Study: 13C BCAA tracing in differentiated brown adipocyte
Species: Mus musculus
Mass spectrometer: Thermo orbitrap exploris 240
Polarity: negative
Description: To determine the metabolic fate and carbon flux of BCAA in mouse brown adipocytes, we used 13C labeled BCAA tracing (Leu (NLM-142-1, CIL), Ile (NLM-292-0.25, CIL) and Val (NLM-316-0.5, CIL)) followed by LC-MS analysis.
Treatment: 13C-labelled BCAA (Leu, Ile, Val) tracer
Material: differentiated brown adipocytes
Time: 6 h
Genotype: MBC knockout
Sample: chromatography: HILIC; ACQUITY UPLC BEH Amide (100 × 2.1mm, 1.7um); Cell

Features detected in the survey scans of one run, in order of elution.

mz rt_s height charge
874.096 336 8.9e5 -
79.957 336 6.1e5 -
125.007 336 4.7e5 -
122.976 336 4.0e5 -
278.981 336 3.4e5 -
626.061 336 2.9e5 -
137.987 336 2.8e5 -
125.005 336 2.5e5 -
293.049 336 1.7e5 -
374.036 336 1.6e5 -
286.060 336 1.5e5 -
896.078 336 1.3e5 -
305.070 336 1.0e5 -
215.025 336 8.1e4 -
223.933 336 6.6e4 -
306.086 337 3.3e5 1
411.983 337 3.0e5 -
202.074 337 2.6e5 -
202.085 337 2.2e5 -
492.120 337 1.3e5 -
202.066 337 7.5e4 -
286.978 338 5.7e5 -
418.000 338 2.9e5 -
364.092 338 2.4e5 -
203.074 338 1.5e5 -
377.099 338 1.2e5 -
185.022 338 1.1e5 -
558.979 338 9.7e4 -
202.070 338 7.5e4 -
208.985 339 3.5e5 -
261.055 339 3.4e5 -
123.902 339 3.3e5 -
116.929 339 2.8e5 -
459.109 339 2.5e5 -
323.079 339 2.3e5 -
225.015 339 1.4e5 -
114.936 339 1.3e5 -
191.020 339 1.2e5 -
199.969 339 1.2e5 -
361.126 339 9.7e4 -
203.086 339 9.0e4 -
243.049 339 7.5e4 -
147.947 339 6.8e4 -
442.121 339 6.4e4 -
131.035 340 7.9e5 -
149.046 340 7.5e5 -
203.091 340 6.1e5 -
279.078 340 4.8e5 -
442.133 340 4.7e5 1
315.093 340 4.2e5 -
296.135 340 4.1e5 -
338.056 340 4.0e5 -
316.130 340 3.6e5 -
300.149 340 2.9e5 -
278.044 340 2.8e5 -
263.100 340 1.9e5 -
458.107 340 1.6e5 -
420.059 340 1.5e5 -
74.025 340 1.5e5 -
265.044 340 1.4e5 -
125.900 340 1.3e5 -
405.114 340 1.3e5 -
163.040 340 1.2e5 -
157.123 340 1.2e5 -
117.075 340 1.1e5 -
367.089 340 1.1e5 -
641.091 340 1.1e5 -
219.065 340 1.1e5 -
382.111 340 1.0e5 -
323.067 340 1.0e5 -
322.079 340 8.9e4 -
116.935 340 8.3e4 -
300.093 340 8.2e4 -
300.026 340 8.2e4 -
126.056 340 7.6e4 -
125.899 340 7.4e4 -
324.094 340 6.6e4 -
164.035 340 6.4e4 -
75.036 341 6.5e5 -
196.061 341 6.4e5 1
117.019 341 5.5e5 1
119.026 341 4.1e5 -
193.072 341 3.2e5 -
376.124 341 2.5e5 -
285.083 341 2.4e5 -
344.072 341 2.4e5 -
373.135 341 2.4e5 -
171.077 341 2.1e5 -
238.025 341 1.4e5 -
437.124 341 1.3e5 -
115.040 341 1.2e5 -
284.052 341 1.1e5 -
361.080 341 1.0e5 -
404.081 341 7.0e4 -
293.069 341 6.9e4 -
462.097 341 6.5e4 -
282.033 341 6.3e4 -
463.093 341 1.8e5 -
210.038 341 1.7e5 -
211.039 341 1.2e5 -
242.060 341 9.6e4 -
126.905 341 8.5e4 -
345.103 341 8.1e4 -
321.130 341 7.8e4 -
215.023 341 6.3e4 -
87.009 342 8.5e5 -
105.019 342 7.5e5 -
76.040 342 5.9e5 -
72.993 342 5.6e5 -
483.173 342 2.7e5 -
259.120 342 2.3e5 -
181.029 342 2.0e5 -
133.014 342 1.1e5 -
303.110 342 8.8e4 -
469.125 343 6.1e5 1
333.131 343 3.8e5 1
283.029 343 3.5e5 -
371.064 343 2.5e5 -
258.982 343 1.5e5 -
393.046 343 9.6e4 -
311.043 343 9.1e4 -
551.128 343 7.4e4 -
374.992 343 7.0e4 -
276.066 343 6.9e4 -
253.093 343 6.8e4 -
145.014 343 6.7e4 -
325.077 343 6.3e4 -
282.083 344 8.8e5 1
102.020 344 4.5e5 -
328.107 344 3.2e5 1
153.067 344 1.6e5 -
260.980 344 1.5e5 -
180.078 344 1.5e5 -
246.050 344 1.4e5 -
214.029 344 1.3e5 -
328.053 344 1.2e5 -
184.028 344 9.2e4 -
473.239 344 8.8e4 -
400.128 344 8.4e4 -
158.939 344 7.6e4 -
501.051 344 7.0e4 -
325.089 344 6.9e4 -
301.057 345 9.1e5 1
155.002 345 7.8e5 -
546.172 345 6.4e5 -
321.080 345 5.8e5 -
85.029 345 4.9e5 -
155.012 345 4.5e5 -
225.062 345 4.3e5 -
481.120 345 4.1e5 1
245.078 345 3.9e5 1
269.088 345 3.7e5 -
321.068 345 3.4e5 1
125.024 345 3.2e5 -
337.054 345 2.9e5 -
261.059 345 2.9e5 1
95.014 345 2.8e5 -
222.062 345 2.4e5 -
298.115 345 1.8e5 -
177.040 345 1.7e5 -
279.089 345 1.6e5 -
205.053 345 1.6e5 -
335.075 345 1.6e5 -
403.071 345 1.5e5 -
83.014 345 1.5e5 -
403.083 345 1.4e5 -
268.067 345 1.3e5 -
153.017 345 1.3e5 -
320.997 345 1.3e5 -
370.081 345 1.1e5 -
203.087 345 9.7e4 -
299.098 345 9.0e4 -
307.084 345 9.0e4 -
167.013 345 8.8e4 -
127.077 345 8.7e4 -
97.029 345 8.4e4 -
127.001 345 7.6e4 -
199.038 345 7.4e4 -
365.089 345 7.3e4 -
343.062 345 7.3e4 -
163.025 345 7.2e4 -
99.045 345 7.1e4 -
401.076 345 6.8e4 -
425.141 345 6.6e4 -
72.993 346 8.9e5 1
299.006 346 7.0e5 -
223.020 346 5.5e5 1
73.029 346 4.4e5 -
271.067 346 3.0e5 1
470.109 346 2.2e5 -
225.052 346 2.2e5 -
196.002 346 2.0e5 -
337.046 346 1.9e5 -
165.040 346 1.8e5 -
290.045 346 1.7e5 -
261.047 346 1.4e5 -
277.033 346 1.1e5 -
336.024 346 1.1e5 -
173.057 346 1.1e5 -
321.013 346 1.0e5 -
180.034 346 9.1e4 -
263.013 346 8.9e4 -
201.038 346 8.8e4 -
246.981 346 8.3e4 -
242.078 346 7.4e4 -
328.071 346 7.3e4 -
91.004 346 6.6e4 -
343.049 346 6.6e4 -
449.108 346 6.5e4 -
425.052 346 6.2e4 -
136.108 347 6.9e5 -
221.067 347 3.7e5 1
342.082 347 3.6e5 1
305.023 347 2.5e5 -
381.009 347 1.7e5 -
207.051 347 1.0e5 -
365.031 347 9.2e4 -
419.057 347 8.5e4 -
132.030 347 7.7e4 -
396.983 347 7.5e4 -
159.078 347 7.4e4 -
332.040 347 6.3e4 -
155.002 348 7.8e5 -
116.972 348 1.2e5 -
354.048 348 8.3e4 -
333.092 349 2.7e5 1
86.000 349 7.1e4 -
256.068 349 7.1e4 -
197.043 350 1.6e5 -
220.007 350 1.2e5 -
219.978 350 7.5e4 -
116.035 351 3.2e5 1
240.036 351 1.3e5 -
146.966 352 8.9e5 -
315.081 352 2.6e5 1
235.954 352 2.1e5 -
194.906 352 1.6e5 -
213.017 352 1.5e5 -
174.992 352 1.4e5 -
99.006 352 1.1e5 -
288.062 352 1.1e5 -
278.001 352 8.2e4 -
302.073 353 4.9e5 1
275.054 353 1.6e5 -
143.991 353 1.4e5 -
262.955 353 9.5e4 -
172.958 354 1.9e5 -
162.940 354 1.8e5 -
278.929 354 1.5e5 -
252.893 355 2.5e5 -
334.838 355 1.7e5 -
394.859 355 1.5e5 -
94.981 355 1.2e5 -
235.182 356 5.2e5 1
207.064 356 2.7e5 -
150.042 356 2.3e5 -
179.038 357 8.0e5 -
238.093 357 3.0e5 -
381.187 357 1.8e5 -
337.055 357 1.7e5 -
321.167 357 1.6e5 -
236.166 357 1.2e5 -
314.980 357 1.1e5 -
190.037 357 1.1e5 -
265.075 357 1.0e5 -
171.007 357 7.7e4 -
166.015 357 7.4e4 -
147.030 357 7.1e4 -
506.888 358 1.0e6 1
219.065 358 8.3e5 -
338.929 358 7.4e5 -
392.880 358 6.6e5 1
648.874 358 5.9e5 -
336.971 358 4.7e5 -
356.941 358 3.6e5 -
454.918 358 3.6e5 -
187.001 358 3.5e5 -
434.948 358 3.1e5 -
210.963 358 2.3e5 -
159.965 358 2.2e5 1
240.952 358 2.1e5 -
552.894 358 2.1e5 -
238.994 358 1.8e5 -
354.924 358 1.7e5 -
532.925 358 1.5e5 -
203.086 358 1.5e5 -
139.976 358 1.5e5 -
132.946 358 1.1e5 -
788.766 358 1.1e5 -
170.970 358 1.1e5 -
746.831 358 9.2e4 -
299.003 358 9.1e4 -
258.964 358 8.0e4 -
394.895 358 7.6e4 -
97.977 358 7.6e4 -
412.957 358 7.1e4 -
212.033 358 6.6e4 -
173.057 358 6.5e4 -
686.811 358 7.5e5 1
550.878 358 7.0e5 1
452.901 358 6.8e5 1
648.855 358 5.5e5 1
490.857 358 5.3e5 1
784.788 358 4.8e5 -
588.834 358 4.5e5 1
436.906 358 4.1e5 -
786.789 358 2.3e5 -
882.765 358 2.3e5 -
604.866 358 2.1e5 -
786.765 358 1.6e5 -
203.074 358 1.5e5 -
234.084 358 1.4e5 -
267.091 358 1.4e5 -
235.974 358 1.3e5 -
884.743 358 1.2e5 -
340.927 358 1.2e5 -
606.864 358 1.2e5 -
203.087 358 1.0e5 -
132.067 358 9.1e4 -
143.970 358 8.6e4 -
886.743 358 8.0e4 -
212.957 358 7.7e4 -
294.903 359 7.9e5 1
119.017 359 5.9e5 -
182.057 359 3.8e5 -
137.996 359 1.6e5 -
688.791 359 1.5e5 1
172.073 359 1.3e5 -
129.019 359 9.3e4 -
197.093 359 7.2e4 -
592.811 359 6.2e4 -
492.836 360 1.5e5 -
590.814 360 1.2e5 -
690.769 360 6.6e4 -
546.823 360 6.2e4 -
158.970 361 3.3e5 -
350.869 361 2.5e5 -
432.815 361 1.6e5 -
448.846 361 1.3e5 -
530.792 361 8.4e4 -
116.960 361 7.1e4 -
252.893 362 3.4e5 -
334.838 362 2.3e5 -
394.859 362 1.8e5 -
160.949 362 1.0e5 -
296.882 362 9.6e4 -
117.955 362 7.7e4 -
254.891 362 7.3e4 -
352.867 362 6.9e4 -
336.837 362 6.3e4 -
171.066 363 3.3e5 1
236.861 363 2.2e5 -
292.061 363 3.6e5 1
162.940 363 1.6e5 -
474.883 363 8.0e4 -
416.841 363 7.5e4 -
227.067 364 3.9e5 1
376.906 364 1.4e5 -
334.896 364 1.3e5 -
318.864 364 1.0e5 -
278.929 365 2.4e5 1
193.072 365 1.6e5 -
236.919 366 2.1e5 -
220.887 366 9.4e4 -
167.021 367 2.0e5 -
318.922 367 1.2e5 -
302.890 368 7.7e4 -
112.986 369 9.5e5 -
515.103 369 2.0e5 1
360.932 369 1.3e5 1
376.963 369 6.3e4 -
400.924 370 7.0e4 -
165.040 371 6.9e5 -
220.945 371 1.8e5 -
103.004 371 1.5e5 -
278.987 371 9.1e4 -
442.935 371 7.5e4 -
262.955 372 2.7e5 1
403.000 372 6.6e4 -
344.958 373 1.9e5 -
360.989 373 1.1e5 1
120.029 374 2.1e5 1
172.025 374 1.6e5 -
302.948 374 1.4e5 -
384.950 374 1.2e5 1
251.077 374 9.3e4 -
166.062 374 7.6e4 -
442.992 374 7.3e4 -
426.961 374 1.2e5 1
466.954 374 9.4e4 -
508.964 374 9.0e4 -
368.919 374 6.9e4 -
450.922 374 6.8e4 -
223.028 376 2.4e5 1
532.983 377 7.2e4 -
352.945 377 7.1e4 -
574.994 377 6.6e4 -
306.040 378 3.4e5 1
328.022 378 9.2e4 -
192.990 379 6.9e5 -
